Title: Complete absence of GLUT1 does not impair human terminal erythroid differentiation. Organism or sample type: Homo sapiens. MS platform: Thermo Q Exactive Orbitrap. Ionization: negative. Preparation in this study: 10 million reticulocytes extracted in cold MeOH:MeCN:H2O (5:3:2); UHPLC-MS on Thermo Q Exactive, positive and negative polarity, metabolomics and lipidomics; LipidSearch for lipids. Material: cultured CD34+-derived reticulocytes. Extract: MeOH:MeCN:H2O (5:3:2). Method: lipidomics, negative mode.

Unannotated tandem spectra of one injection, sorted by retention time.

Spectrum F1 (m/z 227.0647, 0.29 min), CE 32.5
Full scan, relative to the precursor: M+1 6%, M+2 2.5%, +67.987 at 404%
strong (>30%): 145.0607
medium (5-30%): 127.0500 128.0341 145.0970
weak (<5%): 109.0394

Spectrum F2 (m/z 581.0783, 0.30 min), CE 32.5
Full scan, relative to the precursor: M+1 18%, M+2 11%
strong (>30%): 237.0911
medium (5-30%): 141.0157 319.0943
weak (<5%): 59.0123 237.1153

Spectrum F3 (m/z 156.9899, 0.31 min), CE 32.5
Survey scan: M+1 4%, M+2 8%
strong (>30%): 59.0124

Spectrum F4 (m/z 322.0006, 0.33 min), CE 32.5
strong (>30%): 59.0124 141.0158 142.0191
medium (5-30%): 60.0157 71.9687 92.1018 237.0912 288.7874

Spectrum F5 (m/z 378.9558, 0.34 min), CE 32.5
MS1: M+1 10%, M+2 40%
strong (>30%): 116.9711
medium (5-30%): 59.0123 141.0156
weak (<5%): 92.1005 237.0898

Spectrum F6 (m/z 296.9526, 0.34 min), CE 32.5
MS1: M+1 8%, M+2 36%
strong (>30%): 116.9711 237.0910
medium (5-30%): 59.0123 92.9267 141.0152 239.0876

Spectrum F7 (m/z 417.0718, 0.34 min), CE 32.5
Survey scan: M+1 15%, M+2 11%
strong (>30%): 237.0911

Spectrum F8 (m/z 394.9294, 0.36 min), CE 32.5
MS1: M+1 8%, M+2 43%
strong (>30%): 116.9711
medium (5-30%): 59.0123 106.9880 109.9375 141.0158 237.0928 270.0023 357.6833 377.7857

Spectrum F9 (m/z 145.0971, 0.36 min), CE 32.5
strong (>30%): 127.0500 128.0341 145.0970
medium (5-30%): 74.0232 84.0439 101.0705 109.0394 125.0346
weak (<5%): 58.0283 72.0077 82.0284 86.0232 98.0231 99.0548

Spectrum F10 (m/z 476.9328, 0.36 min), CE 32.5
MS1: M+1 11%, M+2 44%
strong (>30%): 116.9711
medium (5-30%): 59.0124 76.0448 78.0872 92.1029 141.0157 143.9697 183.0022 237.0914

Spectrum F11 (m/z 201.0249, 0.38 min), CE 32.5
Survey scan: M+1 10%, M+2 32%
strong (>30%): 59.0124
medium (5-30%): 78.9576 118.9682 157.0347 201.0251
weak (<5%): 159.0141

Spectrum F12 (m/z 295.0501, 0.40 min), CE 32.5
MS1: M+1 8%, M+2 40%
strong (>30%): 237.0910
medium (5-30%): 295.0493
weak (<5%): 237.1154

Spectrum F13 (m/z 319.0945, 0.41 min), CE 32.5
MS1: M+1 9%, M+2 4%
strong (>30%): 237.0910

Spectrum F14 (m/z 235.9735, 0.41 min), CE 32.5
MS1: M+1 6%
strong (>30%): 59.0124
medium (5-30%): 154.0112 191.9840
weak (<5%): 154.0608

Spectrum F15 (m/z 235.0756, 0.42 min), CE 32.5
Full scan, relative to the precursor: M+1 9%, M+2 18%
strong (>30%): 59.0124 235.0757
medium (5-30%): 79.9560 92.9267 190.0407 205.0650 207.9517
weak (<5%): 148.9380

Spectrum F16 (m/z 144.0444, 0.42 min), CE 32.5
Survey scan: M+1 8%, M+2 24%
strong (>30%): 144.0443
medium (5-30%): 61.9869
weak (<5%): 58.0283 59.9822 85.0277 98.8658 109.0154

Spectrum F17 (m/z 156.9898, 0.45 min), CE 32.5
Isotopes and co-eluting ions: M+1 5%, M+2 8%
strong (>30%): 59.0124

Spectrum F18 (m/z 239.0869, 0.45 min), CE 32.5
strong (>30%): 59.0124 223.0277 239.0871
medium (5-30%): 81.9516 91.0206 141.0152
weak (<5%): 180.0125 195.1372

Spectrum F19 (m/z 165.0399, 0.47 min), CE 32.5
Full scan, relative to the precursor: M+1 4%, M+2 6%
strong (>30%): 149.0084
medium (5-30%): 74.9891 165.0398

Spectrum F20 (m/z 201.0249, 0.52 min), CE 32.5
strong (>30%): 59.0124
medium (5-30%): 157.0352 158.8919 201.0249

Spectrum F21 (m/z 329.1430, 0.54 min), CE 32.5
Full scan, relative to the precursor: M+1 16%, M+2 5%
strong (>30%): 329.1426
medium (5-30%): 79.9559 92.1013 132.9360 173.9622 244.8937 299.1311

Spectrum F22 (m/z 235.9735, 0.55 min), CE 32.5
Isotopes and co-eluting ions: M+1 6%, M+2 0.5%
strong (>30%): 59.0124
medium (5-30%): 191.9828

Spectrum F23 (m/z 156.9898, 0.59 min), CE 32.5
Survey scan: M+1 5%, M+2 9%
strong (>30%): 59.0124

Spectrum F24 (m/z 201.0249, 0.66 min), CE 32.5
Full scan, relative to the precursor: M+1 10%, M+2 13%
strong (>30%): 59.0124
medium (5-30%): 157.0347 158.8922 201.0247

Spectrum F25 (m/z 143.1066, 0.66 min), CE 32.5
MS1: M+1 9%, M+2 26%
strong (>30%): 143.1065
medium (5-30%): 85.0028
weak (<5%): 57.0329 57.9919 59.0124 61.0166 71.0122 71.0487 83.0486 99.0799 103.9645 110.9945 115.9191 125.0341

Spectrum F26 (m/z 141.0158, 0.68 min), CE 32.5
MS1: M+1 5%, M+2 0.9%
strong (>30%): 59.0124

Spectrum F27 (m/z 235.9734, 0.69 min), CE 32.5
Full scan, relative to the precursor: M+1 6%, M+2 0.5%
strong (>30%): 59.0124
medium (5-30%): 191.9832
weak (<5%): 208.9495

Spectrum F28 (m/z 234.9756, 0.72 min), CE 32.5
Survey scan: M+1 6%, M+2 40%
strong (>30%): 59.0124
weak (<5%): 205.0647 207.9516

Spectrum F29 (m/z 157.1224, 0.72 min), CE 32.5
strong (>30%): 59.0124 157.1221
weak (<5%): 113.0957

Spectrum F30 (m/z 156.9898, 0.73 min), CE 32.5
strong (>30%): 59.0124

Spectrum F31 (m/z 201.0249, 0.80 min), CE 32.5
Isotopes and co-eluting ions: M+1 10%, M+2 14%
strong (>30%): 59.0124
medium (5-30%): 157.0347 201.0247

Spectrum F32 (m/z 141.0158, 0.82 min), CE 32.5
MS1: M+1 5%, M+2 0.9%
strong (>30%): 59.0124

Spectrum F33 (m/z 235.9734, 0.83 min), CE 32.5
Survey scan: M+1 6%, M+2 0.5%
strong (>30%): 59.0124
medium (5-30%): 191.9824

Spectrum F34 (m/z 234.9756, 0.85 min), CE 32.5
strong (>30%): 59.0124
medium (5-30%): 207.9514

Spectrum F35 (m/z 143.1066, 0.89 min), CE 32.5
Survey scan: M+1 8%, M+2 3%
strong (>30%): 143.1065
medium (5-30%): 85.0029
weak (<5%): 59.0123 61.0165 71.0487 99.0800 115.9192 125.0595

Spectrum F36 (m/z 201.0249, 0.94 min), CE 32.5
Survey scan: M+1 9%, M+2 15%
strong (>30%): 59.0124
medium (5-30%): 157.0345 201.0251

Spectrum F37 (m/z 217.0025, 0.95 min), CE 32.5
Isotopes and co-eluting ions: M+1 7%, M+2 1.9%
strong (>30%): 59.0124 174.9915
medium (5-30%): 173.0969 217.0023
weak (<5%): 184.8580

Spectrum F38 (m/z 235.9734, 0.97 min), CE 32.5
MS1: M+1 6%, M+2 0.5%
strong (>30%): 59.0124
medium (5-30%): 191.9831 192.1136
weak (<5%): 208.9498

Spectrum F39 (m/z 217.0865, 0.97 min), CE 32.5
strong (>30%): 59.0124 174.9915 217.0865
medium (5-30%): 173.0965

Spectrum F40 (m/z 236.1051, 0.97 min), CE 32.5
strong (>30%): 59.0124 236.1051
medium (5-30%): 177.0907 191.9828 192.1146 208.9494

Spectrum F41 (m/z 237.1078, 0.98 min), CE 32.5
strong (>30%): 59.0124 79.9558
medium (5-30%): 106.9794 193.1185 207.0803
weak (<5%): 60.0157 80.9638 178.0945 193.0642

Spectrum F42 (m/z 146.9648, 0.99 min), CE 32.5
strong (>30%): 61.9869

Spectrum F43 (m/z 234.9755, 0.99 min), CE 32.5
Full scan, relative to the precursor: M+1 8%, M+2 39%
strong (>30%): 59.0124
medium (5-30%): 207.9517

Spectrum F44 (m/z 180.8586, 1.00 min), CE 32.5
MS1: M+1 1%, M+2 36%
strong (>30%): 180.8585
medium (5-30%): 59.0123 83.0237 101.0231
weak (<5%): 50.0510 71.0122 89.0230 104.9820 148.0954 157.1393

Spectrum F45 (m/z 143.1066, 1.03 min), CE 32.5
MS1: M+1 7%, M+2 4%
strong (>30%): 143.1066
medium (5-30%): 85.0029
weak (<5%): 59.0123 61.0165 62.9248 71.0486 83.0486 97.0648 99.0799 99.9241 109.9525 115.9195 125.0340 125.0598

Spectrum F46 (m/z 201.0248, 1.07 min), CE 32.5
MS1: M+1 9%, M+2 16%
strong (>30%): 59.0124
medium (5-30%): 157.0348 201.0247

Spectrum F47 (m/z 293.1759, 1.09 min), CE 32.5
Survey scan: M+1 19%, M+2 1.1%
strong (>30%): 220.1464 221.1542 236.1049
medium (5-30%): 192.1133 193.1595
weak (<5%): 71.0123 293.1752

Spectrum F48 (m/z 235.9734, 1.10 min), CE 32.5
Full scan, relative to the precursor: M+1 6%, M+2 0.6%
strong (>30%): 59.0124
medium (5-30%): 191.9827

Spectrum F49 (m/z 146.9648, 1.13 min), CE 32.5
strong (>30%): 61.9869

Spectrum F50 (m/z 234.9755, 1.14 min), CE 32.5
strong (>30%): 59.0124
medium (5-30%): 207.9519

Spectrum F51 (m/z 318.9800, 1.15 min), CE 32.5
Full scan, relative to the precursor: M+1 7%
strong (>30%): 53.9514 92.0976 92.1027 118.9914 168.9886

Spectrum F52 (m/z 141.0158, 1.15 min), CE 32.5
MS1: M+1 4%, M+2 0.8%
strong (>30%): 59.0124

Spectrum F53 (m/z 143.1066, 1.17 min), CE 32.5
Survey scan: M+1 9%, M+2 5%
strong (>30%): 143.1065
medium (5-30%): 85.0029
weak (<5%): 59.0123 61.0163 71.0486 77.9766 83.0487 92.0991 92.1045 97.0645 99.0802 115.9191 125.0592

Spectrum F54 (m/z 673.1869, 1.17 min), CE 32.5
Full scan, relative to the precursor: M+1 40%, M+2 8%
strong (>30%): 510.1628 529.1447 601.1644
medium (5-30%): 65.9528 194.2169 254.1564 382.8432

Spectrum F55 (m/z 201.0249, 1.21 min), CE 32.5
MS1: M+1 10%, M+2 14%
strong (>30%): 59.0124
medium (5-30%): 157.0347 201.0248

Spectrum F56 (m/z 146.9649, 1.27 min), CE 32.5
strong (>30%): 61.9869

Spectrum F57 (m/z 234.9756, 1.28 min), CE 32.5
strong (>30%): 59.0124
medium (5-30%): 207.9525
weak (<5%): 148.9379

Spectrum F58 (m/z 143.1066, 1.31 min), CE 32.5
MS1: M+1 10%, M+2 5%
strong (>30%): 143.1066
medium (5-30%): 85.0029 99.0799
weak (<5%): 59.0123 61.0167 71.0485 74.0350 83.0488 115.9193

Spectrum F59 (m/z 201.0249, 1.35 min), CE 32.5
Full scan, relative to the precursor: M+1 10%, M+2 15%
strong (>30%): 59.0124
medium (5-30%): 157.0345 201.0249

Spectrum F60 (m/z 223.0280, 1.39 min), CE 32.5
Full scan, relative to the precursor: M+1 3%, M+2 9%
strong (>30%): 223.0279
weak (<5%): 61.9868 74.9892 83.9879 93.0003 131.0474 149.0083 166.0631 195.1383

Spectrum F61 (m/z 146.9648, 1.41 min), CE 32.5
strong (>30%): 61.9869

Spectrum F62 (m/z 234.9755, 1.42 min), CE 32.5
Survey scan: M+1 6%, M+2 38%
strong (>30%): 59.0124
medium (5-30%): 207.9510

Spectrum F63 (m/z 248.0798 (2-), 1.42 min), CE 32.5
strong (>30%): 184.0010 248.0796
medium (5-30%): 50.0169 61.8949 63.1854 87.8451 95.8134 104.1675 125.3183 165.6531 189.1990 228.8609 313.7704 326.9883

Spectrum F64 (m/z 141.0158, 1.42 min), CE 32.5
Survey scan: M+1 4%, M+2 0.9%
strong (>30%): 59.0124

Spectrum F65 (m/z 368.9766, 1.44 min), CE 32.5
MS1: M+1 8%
strong (>30%): 168.9882
medium (5-30%): 93.0445 146.0466 261.0068 317.7464 330.2885

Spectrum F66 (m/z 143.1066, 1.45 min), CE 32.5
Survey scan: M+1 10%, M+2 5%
strong (>30%): 143.1065
medium (5-30%): 85.0028 99.0801
weak (<5%): 59.0123 61.0165 71.0487 83.0487 85.0279 97.0647 115.9192 125.0593

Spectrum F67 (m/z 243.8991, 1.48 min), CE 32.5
strong (>30%): 61.9869 197.9062
medium (5-30%): 115.9195 243.8988
weak (<5%): 190.9281

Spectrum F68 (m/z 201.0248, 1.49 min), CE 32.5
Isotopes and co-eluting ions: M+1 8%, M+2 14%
strong (>30%): 59.0124
medium (5-30%): 157.0346 201.0247

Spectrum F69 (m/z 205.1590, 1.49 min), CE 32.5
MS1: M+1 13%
strong (>30%): 205.1592
weak (<5%): 61.0699 74.0882 162.8923

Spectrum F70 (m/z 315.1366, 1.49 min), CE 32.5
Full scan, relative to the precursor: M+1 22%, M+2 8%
strong (>30%): 315.1370
weak (<5%): 59.0064 91.0197 92.1025 121.9842 170.1680 231.1750 233.2276

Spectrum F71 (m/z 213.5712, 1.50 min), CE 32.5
strong (>30%): 54.0287 80.9945 112.0527

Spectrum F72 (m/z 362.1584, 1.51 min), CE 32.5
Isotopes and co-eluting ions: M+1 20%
strong (>30%): 61.9869
medium (5-30%): 362.1576

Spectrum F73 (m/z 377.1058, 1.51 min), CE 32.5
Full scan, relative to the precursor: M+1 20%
strong (>30%): 115.9195 116.9272 231.1751 359.0962 377.1064
medium (5-30%): 92.1000 99.9244 100.9324 122.0369 122.9786 234.0952 247.1681 257.1574 315.1069

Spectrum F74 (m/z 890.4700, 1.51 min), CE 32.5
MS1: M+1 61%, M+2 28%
strong (>30%): 92.1000 175.9524 612.2847
medium (5-30%): 118.9056 369.4161 394.1250 591.1968

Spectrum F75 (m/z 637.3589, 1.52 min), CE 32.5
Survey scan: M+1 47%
strong (>30%): 92.0987 93.9526 223.0850 359.1721 547.0996 637.3597

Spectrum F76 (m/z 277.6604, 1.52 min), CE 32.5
strong (>30%): 59.0124
medium (5-30%): 205.1592 233.1909

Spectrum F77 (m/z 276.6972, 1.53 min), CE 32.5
strong (>30%): 85.0448 91.0629 92.1007 188.8494

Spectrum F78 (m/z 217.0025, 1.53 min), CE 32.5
strong (>30%): 59.0124 174.9915
medium (5-30%): 217.0025

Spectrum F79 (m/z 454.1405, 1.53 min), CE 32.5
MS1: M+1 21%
strong (>30%): 59.0124 175.9519 277.1814 394.1223
medium (5-30%): 112.0971 133.9404 151.9527

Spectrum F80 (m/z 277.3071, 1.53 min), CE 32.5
strong (>30%): 59.0124
medium (5-30%): 205.1593 233.1908

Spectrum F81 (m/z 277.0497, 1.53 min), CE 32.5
strong (>30%): 59.0124
medium (5-30%): 58.9046 71.9705 92.1002 205.1596 233.1909

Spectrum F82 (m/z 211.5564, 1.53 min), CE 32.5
strong (>30%): 154.0625 167.1427
medium (5-30%): 53.9160 92.1023 94.9188 109.0645 111.0803 153.9910 195.0689

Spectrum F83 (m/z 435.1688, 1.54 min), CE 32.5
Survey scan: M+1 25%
strong (>30%): 59.0124 375.1483
medium (5-30%): 294.7845 380.7324

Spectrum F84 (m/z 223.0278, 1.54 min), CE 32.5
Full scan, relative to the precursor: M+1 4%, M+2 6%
strong (>30%): 223.0278
weak (<5%): 55.9098 59.0121 61.9867 74.9892 92.9997 149.0084 184.9025

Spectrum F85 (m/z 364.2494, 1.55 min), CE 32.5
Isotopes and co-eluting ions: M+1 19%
strong (>30%): 59.0123 364.2495
medium (5-30%): 65.9234 87.0748 129.1498 146.0811 201.7634 339.2206

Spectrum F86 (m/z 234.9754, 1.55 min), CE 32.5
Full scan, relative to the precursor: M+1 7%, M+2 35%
strong (>30%): 59.0124
medium (5-30%): 207.9516

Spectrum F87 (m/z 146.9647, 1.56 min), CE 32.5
strong (>30%): 61.9869

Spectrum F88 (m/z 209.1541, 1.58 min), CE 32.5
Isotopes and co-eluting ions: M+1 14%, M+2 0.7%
strong (>30%): 209.1540

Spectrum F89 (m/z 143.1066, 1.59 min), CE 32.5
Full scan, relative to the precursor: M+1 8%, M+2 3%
strong (>30%): 143.1066
medium (5-30%): 85.0028 99.0802
weak (<5%): 51.9980 59.0123 61.0166 71.0489 73.0276 83.0486 115.9193 125.0596

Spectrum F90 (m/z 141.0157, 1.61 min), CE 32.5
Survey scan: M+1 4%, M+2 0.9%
strong (>30%): 59.0124

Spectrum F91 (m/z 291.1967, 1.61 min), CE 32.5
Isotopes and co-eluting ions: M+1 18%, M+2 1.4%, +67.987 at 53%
strong (>30%): 59.0123 291.1978
medium (5-30%): 136.8818 283.3276
